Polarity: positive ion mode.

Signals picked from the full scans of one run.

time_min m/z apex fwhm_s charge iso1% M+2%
17.09 486.519 1.0e1 4 - - -
17.10 560.516 3.5e1 5 - - -
17.10 549.523 2.8e1 9 - - -
17.10 559.505 2.4e1 3 - - -
17.10 103.963 2.3e1 9 - - -
17.10 718.729 1.9e1 5 - - -
17.11 532.489 2.8e1 5 - - -
17.11 535.508 2.8e1 5 - - -
17.11 556.581 2.4e1 8 - - -
17.11 544.481 1.6e1 5 - - -
17.11 478.446 1.1e1 4 - - -
17.11 124.088 1.0e1 6 - - -
17.11 761.772 8.1e0 5 - - -
17.12 563.539 3.2e1 9 - - -
17.12 628.581 3.1e1 4 - - -
17.12 747.538 3.0e1 4 - - -
17.12 573.515 2.9e1 7 - - -
17.12 687.449 1.8e1 3 - - -
17.12 105.959 1.2e1 7 - - -
17.12 602.568 4.4e1 18 - - -
17.12 579.568 4.2e1 6 - - -
17.12 103.959 3.0e1 9 - - -
17.12 642.604 2.9e1 5 - - -
17.12 585.515 2.5e1 6 - - -
17.13 692.707 3.2e1 6 - - -
17.13 684.221 2.5e1 3 - - -
17.13 498.504 1.8e1 3 - - -
17.13 259.158 1.5e1 4 - - -
17.13 315.181 1.1e1 5 - - -
17.13 393.333 1.0e1 3 - - -
17.14 652.662 4.1e1 6 - - -
17.14 621.612 4.0e1 8 - - -
17.14 595.612 3.9e1 6 - - -
17.14 603.577 3.3e1 5 - - -
17.14 684.656 2.6e1 8 - - -
17.14 671.630 2.3e1 11 - - -
17.14 215.137 2.1e1 4 - - -
17.15 674.650 4.0e1 6 - - -
17.15 593.587 3.6e1 8 - - -
17.15 522.503 3.4e1 3 - - -
17.15 603.568 3.4e1 9 - - -
17.15 399.316 2.8e1 2 - - -
17.15 508.486 2.5e1 4 - - -
17.15 527.549 1.2e1 3 - - -
17.16 419.322 3.0e1 10 - - -
17.16 685.224 2.8e1 4 - - -
17.16 572.525 2.6e1 8 - - -
17.16 734.744 1.7e1 5 - - -
17.16 124.094 1.1e1 3 - - -
17.17 547.498 2.8e1 4 - - -
17.17 523.516 2.6e1 6 - - -
17.17 535.499 2.3e1 6 - - -
17.17 699.230 1.8e1 5 - - -
17.17 686.196 1.7e1 4 - - -
17.17 717.694 1.6e1 6 - - -
17.17 705.721 1.4e1 5 - - -
17.17 585.605 1.1e1 6 - - -
17.17 146.986 3.9e1 29 - - -
17.17 441.308 3.1e1 8 - - -
17.17 534.507 3.0e1 9 - - -
17.17 611.650 2.9e1 6 - - -
17.17 706.715 2.9e1 5 - - -
17.17 480.458 1.1e1 4 - - -
17.18 508.497 3.2e1 15 - - -
17.18 629.586 2.5e1 4 - - -
17.18 570.596 2.5e1 11 - - -
17.18 657.605 2.2e1 3 - - -
17.18 507.479 2.1e1 4 - - -
17.18 489.418 1.2e1 4 - - -
17.20 616.581 4.4e1 4 - - -
17.20 579.569 4.0e1 7 - - -
17.20 182.191 3.6e1 5 - - -
17.20 487.367 3.1e1 7 - - -
17.20 732.731 1.9e1 6 - - -
17.20 505.439 1.8e1 5 - - -
17.20 543.463 1.2e1 4 - - -
17.20 495.480 1.2e1 4 - - -
17.20 111.020 1.1e1 6 - - -
17.21 642.604 3.4e1 4 - - -
17.21 665.665 3.0e1 3 - - -
17.21 129.991 2.2e1 13 - - -
17.21 545.490 2.0e1 4 - - -
17.22 577.545 3.8e1 4 - - -
17.22 265.967 3.7e1 7 - - -
17.22 600.548 3.4e1 10 - - -
17.22 599.563 2.8e1 5 - - -
17.22 639.669 2.5e1 7 - - -
17.22 526.423 2.0e1 5 - - -
17.22 490.442 1.3e1 5 - - -
17.22 385.310 1.2e1 4 - - -
17.23 589.562 3.8e1 5 - - -
17.23 581.578 3.6e1 5 - - -
17.23 609.619 3.4e1 7 - - -
17.23 677.675 3.0e1 4 - - -
17.23 519.484 1.7e1 3 - - -
17.23 630.599 4.2e1 9 - - -
17.23 689.680 1.8e1 3 - - -
17.23 818.800 6.1e0 6 - - -
17.24 542.582 2.1e1 4 - - -
17.24 484.492 2.0e1 6 - - -
